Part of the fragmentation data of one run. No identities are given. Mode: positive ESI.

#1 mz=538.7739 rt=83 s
127.056 63
132.959 18
147.042 18
155.056 100
195.087 25
244.113 33
252.118 42
461.735 40
462.236 46
472.715 18

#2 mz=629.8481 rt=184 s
279.118 100
280.119 23
295.677 18
309.681 17
310.176 24
358.208 54
406.732 25
455.269 14
544.264 28
629.846 33

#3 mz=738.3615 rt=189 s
211.125 24
310.202 18
423.289 17
425.243 11
524.302 17
528.338 15
609.317 16
637.381 17
720.345 16
738.364 100

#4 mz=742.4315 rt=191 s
183.126 25
211.124 51
310.198 100
311.201 31
395.296 19
423.290 31
425.233 42
524.298 33
528.333 30
529.333 31

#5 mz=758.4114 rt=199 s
48.015 17
86.057 20
187.083 100
288.141 38
375.187 20
394.062 15
397.176 15
411.051 19
556.254 21
666.367 18

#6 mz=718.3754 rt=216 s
87.999 11
185.136 10
212.110 10
263.121 100
353.096 12
365.117 11
476.748 12
624.327 11
667.282 11
716.335 10

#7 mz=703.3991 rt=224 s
84.978 17
129.074 27
175.091 17
201.080 15
217.116 21
265.098 15
426.196 16
568.353 25
689.332 16
701.380 100

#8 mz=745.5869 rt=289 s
86.058 15
129.038 9
147.067 9
170.118 10
174.067 10
184.049 100
184.079 9
244.091 10
364.278 9
423.060 10

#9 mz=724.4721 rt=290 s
101.033 7
138.048 8
184.056 7
291.966 6
310.282 7
339.051 7
412.717 6
437.186 100
438.187 20
439.189 16

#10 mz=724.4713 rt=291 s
123.047 4
267.099 4
309.135 4
364.096 4
420.227 4
437.186 100
437.275 7
438.189 49
439.206 11
440.192 5

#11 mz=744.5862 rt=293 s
86.071 6
129.072 7
144.006 6
146.948 7
184.050 100
185.053 15
353.174 8
419.228 13
470.755 8
744.587 7

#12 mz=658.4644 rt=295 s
117.060 12
120.045 11
155.062 12
237.124 11
244.245 100
245.253 18
281.810 12
303.973 11
437.186 18
446.898 10

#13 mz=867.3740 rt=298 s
184.056 9
232.196 9
277.137 10
405.228 9
437.195 21
439.201 9
453.160 100
454.160 37
455.170 11
473.982 9

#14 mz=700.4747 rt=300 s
184.049 100
184.156 16
268.246 75
269.255 31
286.149 15
286.258 87
287.260 20
288.277 25
377.185 15
437.185 19

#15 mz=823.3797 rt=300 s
133.030 12
184.049 29
358.221 11
409.167 16
434.230 11
437.186 100
438.004 11
438.187 59
439.189 19
766.560 14

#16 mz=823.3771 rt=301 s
86.060 6
172.019 7
172.935 6
184.050 23
190.990 7
409.177 8
437.184 100
438.187 51
439.188 13
663.093 6

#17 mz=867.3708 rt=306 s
437.188 10
453.161 100
454.163 28
455.160 10
456.159 3

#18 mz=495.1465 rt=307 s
83.030 13
184.052 75
272.281 10
295.069 11
307.076 11
311.283 10
339.212 11
360.970 11
437.185 100
438.194 46

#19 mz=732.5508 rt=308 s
117.058 15
135.084 7
175.115 14
184.050 80
233.148 7
316.307 100
317.195 7
317.310 10
437.187 19
732.553 8

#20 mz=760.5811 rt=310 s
82.909 12
168.039 17
184.051 100
185.056 32
242.134 12
331.179 12
359.848 11
361.937 11
437.187 37
760.572 21

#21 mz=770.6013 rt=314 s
124.966 4
128.848 4
184.051 100
185.052 12
437.185 14
439.196 5
453.154 8
454.158 7
585.505 4
620.854 4

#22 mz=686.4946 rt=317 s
88.004 6
185.851 6
196.891 5
204.785 6
245.095 6
272.279 100
273.286 11
437.186 31
438.184 14
570.258 6

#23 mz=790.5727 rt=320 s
117.058 11
124.969 11
175.111 12
184.050 100
233.160 8
437.182 18
603.536 10
604.539 9
605.544 15
733.512 8

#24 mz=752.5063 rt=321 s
121.069 3
184.052 4
337.092 21
337.258 5
338.291 29
339.293 10
361.263 6
437.186 100
438.189 26
439.194 4

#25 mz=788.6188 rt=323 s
117.058 8
120.048 10
184.050 100
184.082 8
185.053 8
437.194 8
541.158 8
603.556 10
605.548 14
733.526 10

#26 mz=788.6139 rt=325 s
90.878 8
104.073 6
184.049 100
185.052 11
196.860 7
216.997 7
339.276 6
437.185 14
605.539 8
733.497 8

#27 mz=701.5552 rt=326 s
162.019 6
176.039 6
184.049 100
264.253 11
339.278 9
340.278 10
364.254 7
417.144 6
438.184 9
518.314 9

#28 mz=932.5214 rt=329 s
134.973 7
186.049 8
423.375 8
437.186 11
459.238 11
518.317 100
519.320 23
520.318 11
532.347 7
766.549 7

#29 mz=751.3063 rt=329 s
184.050 39
307.282 12
337.094 47
338.271 11
361.264 11
362.263 14
392.287 16
437.185 100
438.189 72
518.308 11

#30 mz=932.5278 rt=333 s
104.072 16
129.074 9
270.162 9
313.252 8
459.233 31
496.342 16
518.318 100
518.370 13
519.321 54
739.056 9

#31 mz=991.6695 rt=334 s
104.076 28
184.053 14
212.084 14
337.804 15
496.335 100
497.331 39
510.369 15
518.315 74
691.327 14
991.667 36

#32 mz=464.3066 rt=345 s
85.044 13
153.058 9
154.985 20
164.912 9
179.163 8
292.284 100
293.287 34
310.296 35
390.257 11
464.302 9

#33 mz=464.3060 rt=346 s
98.951 10
123.986 9
133.035 11
154.984 15
241.058 8
292.285 100
293.289 29
310.298 34
390.265 14
391.269 10

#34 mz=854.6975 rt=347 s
184.050 100
185.057 7
313.168 7
437.180 8
492.506 7
577.538 11
599.504 7
722.589 9
736.528 7
854.698 7

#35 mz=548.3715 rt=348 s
104.070 27
121.039 12
164.904 13
184.050 100
185.052 13
258.105 12
338.158 12
365.291 12
376.386 26
521.328 11

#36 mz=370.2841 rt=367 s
95.050 12
103.018 14
119.967 10
121.033 32
147.050 13
215.050 12
215.076 10
324.314 100
325.315 30
368.411 30

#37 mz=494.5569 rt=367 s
151.987 6
154.983 7
158.077 7
202.996 7
263.127 6
270.289 6
399.171 7
415.808 6
456.322 6
494.559 100

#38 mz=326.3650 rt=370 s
76.965 6
112.982 7
119.054 6
127.002 7
183.988 6
184.187 6
186.198 44
196.165 6
324.240 8
326.366 100

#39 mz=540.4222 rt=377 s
88.039 10
115.046 7
169.062 19
197.056 10
264.246 8
270.261 100
271.268 17
297.153 15
349.215 6
540.423 60

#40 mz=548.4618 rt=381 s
88.036 5
102.055 6
219.154 58
220.159 13
270.263 100
270.299 7
271.266 31
288.273 5
305.195 5
548.461 52

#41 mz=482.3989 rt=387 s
124.973 17
140.037 14
207.019 13
225.024 22
229.218 13
241.154 15
242.261 14
254.264 15
480.401 18
480.542 100

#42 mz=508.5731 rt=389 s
85.063 7
93.031 6
133.055 6
199.025 7
255.276 9
326.320 6
369.331 7
464.509 6
506.376 6
508.573 100

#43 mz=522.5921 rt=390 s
111.046 10
147.071 10
199.112 9
268.277 10
270.267 9
270.295 14
313.108 19
375.319 10
520.568 18
522.591 100

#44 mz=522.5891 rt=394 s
119.052 7
133.055 6
180.946 7
237.203 7
259.996 6
270.260 8
381.316 7
520.450 9
520.575 20
522.591 100

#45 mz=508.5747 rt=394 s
179.139 4
242.261 4
253.874 4
256.249 9
284.279 4
303.273 4
360.437 4
370.348 5
375.839 4
508.575 100

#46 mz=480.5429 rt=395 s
111.084 13
140.039 12
207.196 10
228.247 12
254.273 20
270.302 10
417.201 11
437.343 12
438.333 11
480.543 100

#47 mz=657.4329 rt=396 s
259.152 46
267.106 95
268.112 18
323.170 100
324.172 38
415.168 22
433.180 15
471.232 19
527.294 27
583.361 15

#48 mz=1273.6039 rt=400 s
581.237 10
582.250 9
634.336 7
637.304 100
637.491 7
638.304 71
639.310 18
744.588 12
745.581 15
782.566 15

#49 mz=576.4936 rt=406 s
129.090 14
174.037 14
178.100 13
195.047 12
219.154 42
259.152 15
286.303 12
298.295 100
299.303 19
576.493 96

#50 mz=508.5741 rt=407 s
142.914 3
234.830 2
256.281 5
257.247 4
270.299 6
282.302 3
400.149 3
427.335 5
506.553 6
508.575 100

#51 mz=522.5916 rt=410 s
184.048 5
243.270 3
256.246 5
257.995 3
270.301 4
348.348 4
381.339 3
514.235 3
520.572 17
522.591 100

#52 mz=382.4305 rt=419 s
131.058 8
149.109 8
197.105 8
240.250 6
279.057 6
297.262 6
338.367 7
354.364 6
362.372 9
382.430 100

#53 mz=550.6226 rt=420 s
284.279 10
296.316 6
311.300 7
323.128 5
343.178 6
362.932 6
477.369 7
521.355 6
548.378 6
550.625 100

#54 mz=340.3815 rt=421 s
95.051 13
111.086 10
163.048 13
173.048 13
248.107 10
284.269 10
297.138 11
324.380 10
338.327 14
340.381 100

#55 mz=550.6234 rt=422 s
185.080 5
211.118 5
260.018 5
271.310 5
278.291 5
299.291 5
418.025 5
534.563 10
548.613 5
550.623 100

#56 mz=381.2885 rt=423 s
95.052 55
106.033 54
109.068 82
116.038 55
121.076 63
170.996 67
171.071 53
187.057 57
214.235 100
270.306 86

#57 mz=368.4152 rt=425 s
79.018 9
97.971 9
102.058 11
200.180 9
284.269 9
326.356 9
332.012 9
366.296 9
366.376 10
368.415 100

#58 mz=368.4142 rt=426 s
83.046 11
123.086 11
156.054 11
245.144 12
300.124 10
303.827 12
308.806 10
312.320 11
324.310 14
368.413 100

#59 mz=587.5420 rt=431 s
110.032 11
264.251 11
316.310 12
332.313 11
364.168 12
364.787 12
474.455 11
517.265 11
585.401 12
587.547 100

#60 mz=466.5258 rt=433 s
109.064 11
205.015 15
225.176 15
242.265 17
243.268 14
268.254 12
280.284 13
411.338 16
464.523 18
466.527 100

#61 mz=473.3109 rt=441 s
147.088 6
249.049 58
250.051 9
305.116 73
306.120 16
361.181 100
362.186 34
417.246 15
471.316 5
473.315 7

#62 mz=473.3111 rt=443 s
147.088 13
249.050 44
250.052 17
251.034 12
305.115 100
306.118 27
361.182 73
362.183 59
363.183 16
417.243 25

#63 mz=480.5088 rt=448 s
97.064 7
117.084 5
121.074 5
137.109 5
228.215 14
256.246 17
257.251 7
284.275 10
339.293 5
480.508 100

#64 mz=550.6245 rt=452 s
95.013 7
207.050 6
220.930 7
268.260 6
284.282 7
298.328 6
375.361 6
489.533 6
508.538 6
550.623 100

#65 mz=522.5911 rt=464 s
88.036 6
180.902 5
251.267 5
264.249 6
270.301 5
438.003 6
507.544 5
520.577 10
521.037 5
522.591 100

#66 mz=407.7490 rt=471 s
164.998 35
184.050 59
205.010 34
227.923 38
313.009 39
313.203 37
335.158 47
336.170 36
355.184 100
356.188 50

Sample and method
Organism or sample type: Homo sapiens
Acquired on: maXis
Preparation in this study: Sputum thawed, extracted with ethyl acetate/methanol or ethanol, diluted in methanol with ampicillin standard; UPLC Kinetex C18 column, 0.1% formic acid water/acetonitrile gradient, Bruker maXis impact qTOF.
Material: sputum
Method: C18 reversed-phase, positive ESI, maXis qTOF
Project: Cross Sectional CF Sputum Samples
